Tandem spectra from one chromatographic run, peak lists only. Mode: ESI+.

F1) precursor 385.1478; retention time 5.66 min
moz = [173.096, 201.091, 213.073, 215.107, 229.086, 239.089, 247.096, 261.111, 307.118, 322.135, 350.129, 350.166, 368.134, 385.146]
height = [7, 8, 17, 7, 7, 8, 7, 7, 9, 7, 9, 10, 9, 100]

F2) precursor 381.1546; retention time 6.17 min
moz = [171.117, 201.091, 215.107, 229.122, 243.101, 257.117, 261.112, 285.112, 303.123, 331.118, 363.144, 363.182, 364.184, 381.152]
height = [58, 64, 88, 62, 73, 67, 59, 62, 100, 59, 78, 72, 60, 74]

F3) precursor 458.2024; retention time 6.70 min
moz = [257.118, 285.112, 303.123, 317.139, 331.118, 345.134, 349.129, 363.144, 377.122, 381.154, 391.137, 409.148, 423.162, 458.207]
height = [49, 62, 69, 59, 79, 70, 52, 89, 46, 46, 100, 94, 77, 73]

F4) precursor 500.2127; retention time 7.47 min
moz = [285.112, 299.128, 313.107, 327.160, 345.133, 359.149, 373.128, 373.166, 387.185, 391.136, 405.149, 433.146, 433.188, 451.151]
height = [70, 60, 64, 62, 71, 64, 88, 63, 61, 81, 80, 66, 68, 100]

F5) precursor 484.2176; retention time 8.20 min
moz = [283.133, 297.113, 311.128, 315.123, 329.139, 357.133, 357.171, 371.188, 375.142, 389.157, 417.143, 417.192, 435.157, 449.169]
height = [59, 61, 58, 60, 67, 75, 54, 52, 86, 83, 57, 56, 100, 53]

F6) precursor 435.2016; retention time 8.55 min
moz = [173.097, 227.108, 241.123, 255.138, 269.152, 283.133, 297.149, 311.128, 315.159, 325.144, 339.159, 343.156, 357.170, 403.179]
height = [64, 62, 68, 57, 61, 73, 65, 66, 78, 81, 68, 69, 77, 100]

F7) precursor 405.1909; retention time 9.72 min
moz = [85.065, 119.086, 225.128, 253.123, 267.137, 271.132, 285.148, 295.131, 313.142, 327.157, 355.152, 373.163, 373.203, 405.188]
height = [18, 17, 21, 19, 22, 17, 22, 19, 24, 20, 27, 24, 16, 100]

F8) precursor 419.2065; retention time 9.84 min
moz = [95.086, 119.086, 157.101, 171.117, 225.128, 253.123, 267.138, 281.154, 299.165, 309.149, 327.160, 359.184, 387.177, 419.205]
height = [32, 40, 33, 33, 35, 33, 34, 46, 32, 41, 48, 31, 50, 100]

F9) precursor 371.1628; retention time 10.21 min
moz = [93.070, 107.086, 119.086, 121.101, 197.133, 209.133, 237.128, 251.144, 279.139, 311.164, 322.175, 339.159, 353.212, 371.164]
height = [7, 6, 7, 7, 7, 7, 8, 9, 8, 11, 8, 10, 8, 100]

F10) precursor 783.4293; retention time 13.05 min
moz = [87.043, 87.049, 158.965, 182.970, 198.966, 228.976, 270.986, 273.180, 286.247, 288.997, 329.028, 453.284, 555.221, 783.430]
height = [2, 4, 1, 2, 3, 1, 14, 9, 2, 4, 20, 2, 66, 100]

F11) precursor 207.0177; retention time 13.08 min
moz = [83.061, 115.964, 116.972, 124.087, 133.975, 148.087, 156.991, 165.114, 165.991, 184.002]
height = [2, 100, 7, 3, 26, 3, 5, 13, 8, 9]

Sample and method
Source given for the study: environmental samples
Acquired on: Q Exactive
Sample: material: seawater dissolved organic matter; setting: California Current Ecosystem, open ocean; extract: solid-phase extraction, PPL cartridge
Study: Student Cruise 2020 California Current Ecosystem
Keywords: DOM, Ocean, CCE
